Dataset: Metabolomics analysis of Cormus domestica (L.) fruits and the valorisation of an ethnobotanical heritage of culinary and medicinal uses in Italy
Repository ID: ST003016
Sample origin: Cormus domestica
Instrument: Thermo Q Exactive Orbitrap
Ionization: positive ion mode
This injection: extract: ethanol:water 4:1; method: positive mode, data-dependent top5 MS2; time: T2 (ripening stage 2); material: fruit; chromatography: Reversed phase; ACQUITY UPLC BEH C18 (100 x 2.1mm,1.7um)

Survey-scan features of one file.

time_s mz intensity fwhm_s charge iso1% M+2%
375 229.1407 1.7e6 5 - - -
375 337.1620 1.3e6 5 - - -
376 249.1096 2.6e6 4 - - -
376 251.1252 2.1e6 10 - - -
376 371.1466 1.9e6 3 - - -
376 143.0337 1.8e6 14 - - -
376 128.9795 1.0e6 139 - - -
376 163.0389 6.7e5 6 - - -
376 449.1077 6.6e5 4 - - -
376 373.2223 6.5e5 3 - - -
377 396.8013 6.6e6 3 2 50 -
377 135.1167 4.8e6 4 - - -
377 407.7922 4.2e6 2 - - -
377 350.2172 4.1e6 4 1 20 -
377 487.2148 3.7e6 3 - - -
377 417.1730 3.4e6 3 - - -
377 171.1378 2.8e6 4 - - -
377 333.1908 1.4e6 3 - - -
377 395.1910 1.3e6 3 - - -
377 395.2039 1.1e6 4 - - -
377 233.1146 9.9e5 3 - - -
377 377.1803 9.9e5 5 - - -
377 356.2540 7.5e5 3 - - -
378 306.2427 3.3e6 3 - - -
378 217.1796 1.5e6 7 - - -
378 211.1691 1.4e6 4 - - -
378 241.1044 7.5e5 5 - - -
378 724.5693 3.3e6 6 1 41 -
378 379.2320 1.8e6 8 1 19 -
378 331.2549 1.6e6 2 2 41 -
378 393.2262 1.5e6 4 2 58 -
378 361.2290 7.8e5 3 - - -
379 696.5380 5.5e6 3 1 39 -
379 372.2140 5.4e6 4 2 57 -
379 368.2191 5.0e6 4 2 46 -
379 77.9427 4.3e6 4 - - -
379 77.9414 3.5e6 4 - - -
379 717.4670 3.3e6 3 1 41 -
379 373.2135 3.2e6 4 2 45 -
379 85.0636 2.2e6 3 - - -
379 114.0912 2.2e6 4 - - -
379 370.7164 2.0e6 4 - - -
379 366.7143 2.0e6 3 - - -
379 369.2164 1.9e6 3 2 39 -
379 78.0542 1.6e6 4 - - -
379 769.4806 1.6e6 3 - - -
379 75.6118 1.6e6 3 - - -
379 382.7284 1.4e6 3 - - -
379 366.2216 1.4e6 3 - - -
379 78.0528 1.3e6 4 - - -
379 352.2396 1.2e6 3 - - -
379 75.6105 1.1e6 3 - - -
379 763.4631 1.0e6 3 - - -
379 375.2413 9.4e5 3 - - -
379 370.2284 8.7e5 3 - - -
379 85.1890 7.4e5 3 - - -
379 350.2691 7.1e5 5 - - -
380 167.1038 4.4e6 3 - - -
380 235.0939 4.0e6 3 - - -
380 159.1167 3.9e6 6 1 13 -
380 213.1120 3.4e6 4 - - -
380 177.1272 2.7e6 6 1 10 -
380 217.1198 1.7e6 6 - - -
380 230.1386 1.7e6 4 - - -
380 396.2351 1.7e6 5 - - -
380 145.1222 1.2e6 3 - - -
380 225.1484 9.7e5 5 - - -
381 325.2273 4.8e6 3 1 20 -
381 332.2585 1.2e6 4 - - -
382 223.1690 7.3e5 6 - - -
382 306.1910 6.9e5 5 - - -
382 441.1728 7.3e6 3 - - -
382 436.2174 3.8e6 3 - - -
382 281.1722 2.9e6 4 - - -
382 311.1463 2.7e6 5 1 15 -
382 401.1800 1.2e6 3 - - -
382 383.1690 1.1e6 4 - - -
382 419.1909 9.1e5 3 - - -
383 295.1515 6.1e6 4 1 15 -
383 115.0389 1.9e6 56 - - -
383 143.0337 1.6e6 7 - - -
383 162.9915 1.3e6 40 - - -
383 337.1619 1.2e6 7 - - -
383 211.1326 1.2e6 5 - - -
383 233.1145 1.2e6 4 - - -
383 235.1691 8.3e5 7 - - -
383 318.2273 8.2e5 3 - - -
384 209.0780 1.9e6 7 - - -
385 244.2269 9.5e5 10 - - -
386 209.1144 3.0e6 5 - - -
386 213.1458 2.2e6 3 - - -
386 487.2147 1.8e6 7 1 25 -
386 281.1358 1.8e6 5 - - -
386 155.1428 1.4e6 4 - - -
386 433.2042 1.2e6 3 - - -
386 397.1830 1.1e6 15 - - -
386 321.2270 6.8e5 3 - - -
386 293.1722 1.8e6 7 - - -
386 369.1881 1.6e6 13 - - -
386 329.2433 1.1e6 3 - - -
386 207.0988 9.6e5 15 - - -
387 323.1464 2.8e6 4 - - -
387 293.1358 2.5e6 11 1 18 -
387 339.1413 2.1e6 5 1 17 -
387 479.1181 1.3e6 3 - - -
387 153.9483 9.7e5 56 - - -
387 331.1726 9.3e5 4 - - -
387 271.1537 7.6e5 7 - - -
387 334.1858 6.7e5 5 - - -
388 529.8816 7.3e6 4 2 65 -
388 518.8906 7.2e6 4 2 53 -
388 540.8726 2.9e6 4 2 59 -
388 211.0937 2.7e6 5 - - -
388 453.1728 2.3e6 4 - - -
388 249.1459 1.6e6 4 - - -
388 233.1172 1.3e6 3 - - -
388 179.1428 1.3e6 4 - - -
388 394.2433 1.3e6 3 - - -
388 163.1116 1.1e6 4 - - -
388 209.1534 1.0e6 5 - - -
388 283.1538 1.0e6 5 - - -
388 203.1275 8.9e5 5 - - -
389 453.3432 7.4e6 4 2 52 -
389 464.3342 5.1e6 3 2 55 -
389 215.1640 4.1e6 4 - - -
389 441.1728 3.2e6 4 - - -
389 249.1096 2.6e6 8 1 13 -
389 385.1831 1.3e6 15 - - -
389 609.2303 1.2e6 3 - - -
389 297.1674 1.2e6 9 - - -
389 143.1065 1.1e6 9 - - -
389 287.1019 7.8e5 5 - - -
390 153.1272 5.9e6 5 - - -
390 227.1276 4.6e6 6 1 13 -
390 417.1728 2.9e6 3 - - -
390 395.1911 1.5e6 3 - - -
390 436.2174 1.5e6 3 - - -
390 239.1616 1.2e6 10 - - -
390 387.1988 1.0e6 7 - - -
390 517.2252 9.0e5 3 - - -
390 165.0880 8.8e5 4 - - -
390 377.1806 8.0e5 3 - - -
390 365.1570 6.7e5 17 - - -
391 327.1412 1.7e6 6 - - -
391 283.1878 1.7e6 5 - - -
391 353.1933 9.4e5 6 - - -
391 417.1178 1.2e6 3 - - -
392 129.0521 3.8e6 14 - - -
392 403.2300 2.4e6 4 - - -
392 125.9861 2.3e6 52 - - -
392 241.2034 1.9e6 3 - - -
392 143.0337 1.5e6 10 - - -
392 453.2092 7.3e5 6 - - -
392 219.1952 6.7e5 5 - - -
393 265.0229 3.1e6 15 - - -
393 401.2144 3.0e6 4 1 20 -
393 159.0803 2.3e6 4 - - -
393 140.0680 1.2e6 12 - - -
393 457.2405 1.1e6 6 - - -
393 313.1621 7.9e5 9 - - -
393 439.2298 6.7e5 11 - - -
394 323.1464 7.3e6 3 1 15 -
394 381.1881 1.6e6 9 1 23 -
394 267.1201 1.1e6 7 - - -
394 346.2222 1.0e6 3 - - -
394 302.1961 9.5e5 6 - - -
394 367.1726 9.3e5 14 - - -
394 330.2273 7.2e5 5 - - -
394 443.2250 6.9e5 15 - - -
395 213.1458 3.8e6 3 - - -
395 295.1515 3.8e6 4 - - -
395 576.4093 3.7e6 3 - - -
395 307.1514 2.3e6 6 1 18 -
395 355.1725 2.2e6 3 - - -
395 215.1126 2.1e6 3 - - -
395 318.1909 1.8e6 4 - - -
395 90.9765 1.7e6 15 - - -
395 483.2200 1.2e6 3 - - -
395 256.1431 1.1e6 3 - - -
395 267.1587 1.0e6 7 - - -
395 246.0657 9.0e5 3 - - -
395 259.0525 4.2e6 5 - - -
395 393.1931 3.7e6 3 - - -
395 401.1874 3.4e6 3 - - -
395 254.0572 3.3e6 3 - - -
395 361.2432 3.3e6 3 - - -
395 249.1008 2.8e6 4 - - -
395 247.1389 2.6e6 4 - - -
395 147.1378 2.1e6 3 - - -
395 293.2686 2.1e6 3 - - -
395 317.1133 2.0e6 4 - - -
395 83.0854 1.7e6 5 - - -
395 278.0810 1.4e6 4 - - -
395 346.1797 1.4e6 3 - - -
395 287.0830 1.0e6 3 - - -
395 251.0584 6.6e5 3 - - -
395 279.0893 6.6e5 3 - - -
395 281.0892 6.5e5 3 - - -
396 70.0731 1.0e6 3 - - -
396 360.2889 7.4e5 5 - - -
397 424.7615 7.0e6 3 2 34 -
397 428.7565 6.6e6 4 2 60 -
397 429.7559 4.9e6 4 2 41 -
397 436.2174 4.9e6 3 1 19 -
397 809.6222 3.0e6 4 1 51 -
397 99.1991 2.9e6 4 - - -
397 90.5059 2.8e6 4 - - -
397 90.5077 2.7e6 4 - - -
397 397.3309 2.4e6 4 - - -
397 427.2576 2.3e6 4 - - -
397 452.7766 2.2e6 5 2 61 -
397 812.0714 2.1e6 3 - - -
397 88.0652 2.0e6 3 - - -
397 830.5514 1.9e6 4 1 60 -
397 88.0635 1.9e6 3 - - -
397 423.2599 1.8e6 5 - - -
397 90.6192 1.2e6 4 - - -
397 90.6174 1.2e6 4 - - -
397 431.7829 1.1e6 3 - - -
397 426.7714 1.1e6 5 - - -
397 99.3245 1.1e6 3 - - -
397 419.1900 9.9e5 3 - - -
397 439.2695 9.7e5 4 - - -
397 422.7623 9.5e5 3 - - -
397 457.7527 8.7e5 4 - - -
397 461.7522 8.3e5 4 - - -
397 201.1483 7.9e5 7 - - -
397 417.7716 7.7e5 3 - - -
398 575.4326 2.7e6 4 2 80 -
398 449.7681 2.1e6 4 2 54 -
398 419.3296 1.7e6 5 2 70 -
398 430.3217 1.4e6 5 - - -
398 206.0445 7.2e5 8 - - -
398 299.1468 6.6e5 4 - - -
399 353.1452 2.2e6 3 - - -
399 837.6530 1.8e6 4 1 50 -
399 141.1272 1.8e6 4 - - -
399 381.2485 1.8e6 3 - - -
399 219.1953 1.1e6 5 - - -
399 340.2597 9.4e5 3 - - -
399 279.1203 8.8e5 10 - - -
399 201.1848 8.5e5 7 - - -
399 486.7713 7.2e5 5 - - -
399 183.1742 6.7e5 4 - - -
399 209.1534 4.8e6 4 - - -
399 509.8855 3.5e6 3 2 62 -
399 299.1101 2.4e6 3 - - -
399 403.2299 2.4e6 5 - - -
399 231.1354 2.3e6 3 - - -
399 191.1429 1.9e6 6 - - -
399 137.1323 1.3e6 5 - - -
399 469.2770 8.2e5 3 - - -
400 211.1300 3.0e6 4 - - -
400 355.1726 2.4e6 4 - - -
400 520.8763 2.3e6 4 2 62 -
400 237.1847 1.4e6 3 - - -
400 197.1143 1.1e6 7 - - -
400 165.0910 9.2e5 6 - - -
401 207.1352 3.5e6 3 - - -
401 253.1408 3.1e6 4 - - -
401 295.1879 2.8e6 4 - - -
401 269.1358 1.7e6 7 - - -
401 213.1485 1.5e6 4 - - -
401 167.1429 1.5e6 3 - - -
401 211.0937 1.5e6 5 - - -
401 185.1534 1.4e6 3 - - -
401 263.1252 1.0e6 6 - - -
401 327.1778 8.6e5 11 - - -
401 237.1095 8.5e5 13 - - -
401 359.2039 6.5e5 5 - - -
402 126.9813 1.9e6 128 - - -
402 445.2405 1.4e6 7 - - -
402 135.9817 1.1e6 120 - - -
402 257.1357 9.0e5 6 - - -
403 293.1721 1.2e6 9 - - -
403 443.2249 6.5e5 9 - - -
404 373.1467 6.2e6 4 - - -
404 368.1913 3.7e6 3 - - -
404 173.9847 3.5e6 12 - - -
404 323.1463 3.1e6 7 - - -
404 293.1358 2.8e6 6 1 16 -
404 231.0498 2.0e6 3 - - -
404 339.1412 1.5e6 4 - - -
404 162.9915 1.3e6 12 - - -
404 325.1620 1.2e6 7 - - -
404 367.1724 1.1e6 11 - - -
404 397.1831 8.8e5 10 - - -
404 346.2222 8.3e5 4 - - -
404 316.2117 7.8e5 5 - - -
404 241.1772 7.7e5 7 - - -
404 331.2089 2.2e6 7 - - -
404 381.1881 1.7e6 11 1 21 -
404 351.1776 9.6e5 10 - - -
404 350.2171 9.1e5 6 - - -
404 321.1671 8.1e5 10 - - -
405 327.1412 5.5e6 5 1 15 -
405 279.1566 2.2e6 5 - - -
405 143.0337 1.6e6 143 - - -
405 140.0680 1.2e6 9 - - -
405 215.1640 9.1e5 4 - - -
405 217.1796 8.3e5 5 - - -
406 311.1464 2.0e6 6 - - -
406 631.9746 1.4e6 2 2 69 -
406 283.1878 1.3e6 6 - - -
406 653.9568 1.1e6 4 - - -
407 207.1352 5.3e6 4 - - -
407 167.1429 2.2e6 4 - - -
407 385.1831 8.7e5 6 - - -
407 487.2145 6.6e5 3 - - -
408 566.4272 2.2e6 3 2 56 -
408 185.1534 2.2e6 4 - - -
408 577.4183 2.1e6 3 2 55 -
408 239.1614 1.9e6 11 - - -
408 401.2144 1.2e6 6 - - -
408 257.1356 1.0e6 4 - - -
408 392.6085 8.5e5 3 - - -
408 277.1409 3.4e6 4 - - -
408 155.1065 3.1e6 6 1 10 -
408 367.1361 2.7e6 3 - - -
408 158.1538 1.9e6 5 - - -
408 369.1880 1.8e6 6 1 18 -
408 439.2301 8.8e5 10 - - -
409 295.1515 4.7e6 4 1 13 -
409 195.0989 3.6e6 4 - - -
409 137.0960 1.4e6 15 - - -
409 320.2582 1.3e6 3 - - -
409 255.1589 1.2e6 6 - - -
409 236.1675 9.4e5 53 - - -
409 345.1543 6.8e5 3 - - -
410 334.2591 1.6e6 2 - - -
410 332.2582 9.7e5 3 - - -
411 484.2998 6.2e6 3 2 57 -
411 480.3028 5.6e6 3 2 54 -
411 485.2989 4.2e6 3 2 56 -
411 481.3034 3.5e6 3 2 47 -
411 509.3192 2.6e6 4 2 56 -
411 486.2980 2.6e6 2 - - -
411 475.8718 1.9e6 5 2 40 -
411 506.3109 1.6e6 3 2 70 -
411 486.8634 1.5e6 6 2 54 -
411 103.0705 1.3e6 3 - - -
411 479.8019 1.1e6 2 - - -
411 950.7368 1.1e6 4 1 71 -
411 540.3040 8.8e5 3 - - -
411 483.3125 8.2e5 5 2 71 -
412 241.1432 1.1e6 4 - - -
412 103.0728 1.1e6 3 - - -
412 327.1413 1.4e6 4 - - -
412 315.1778 1.1e6 7 - - -
412 503.1183 9.7e5 3 - - -
413 221.1145 1.2e6 4 - - -
413 331.2172 7.6e5 3 - - -
414 193.1197 6.1e6 3 - - -
414 153.1272 4.5e6 4 - - -
414 249.1459 1.2e6 4 - - -
415 415.6486 1.4e6 3 3 73 -
415 263.1616 1.4e6 5 - - -
415 223.1691 1.4e6 5 - - -
415 422.9759 1.3e6 3 3 56 -
415 162.9915 1.2e6 10 - - -
415 341.1570 6.9e5 6 - - -
416 622.9693 9.9e5 4 2 66 -
416 633.9603 7.8e5 4 2 78 -
416 171.1018 6.9e5 25 - - -
416 430.3032 6.9e5 4 3 101 -
416 225.1094 5.4e6 4 1 10 -
416 157.1222 9.9e5 6 - - -
417 181.1222 3.2e6 4 - - -
417 277.1409 2.3e6 5 - - -
417 203.1040 2.1e6 3 - - -
417 239.1616 1.7e6 4 - - -
417 313.1620 1.7e6 6 - - -
417 140.0680 1.2e6 8 - - -
417 445.2043 9.9e5 4 - - -
417 241.1771 8.6e5 5 - - -
418 309.1671 2.0e6 7 1 15 -
418 281.1723 1.3e6 5 - - -
418 325.1620 1.2e6 20 - - -
418 183.1016 1.2e6 35 - - -
418 203.0486 1.0e6 6 - - -
419 311.1464 5.5e6 7 1 16 -
419 357.1882 1.5e6 5 - - -
419 297.1672 1.4e6 7 - - -
419 334.2222 8.8e5 7 - - -
419 453.1734 7.5e5 3 - - -
420 453.2091 2.9e6 4 - - -
420 279.1565 2.2e6 6 1 14 -
420 355.1724 2.0e6 4 - - -
420 455.2250 7.1e5 24 - - -
420 291.1565 7.0e5 10 - - -
420 427.2300 4.7e6 4 1 19 -
420 173.9847 3.8e6 14 - - -
420 171.1377 1.4e6 8 - - -
420 231.1589 7.1e5 6 - - -
420 274.2011 7.0e5 6 - - -
421 225.1846 1.4e6 13 - - -
421 243.1953 1.4e6 6 - - -
421 215.1640 1.2e6 4 - - -
421 405.2480 9.3e5 3 - - -
422 1040.7449 5.9e6 3 1 61 -
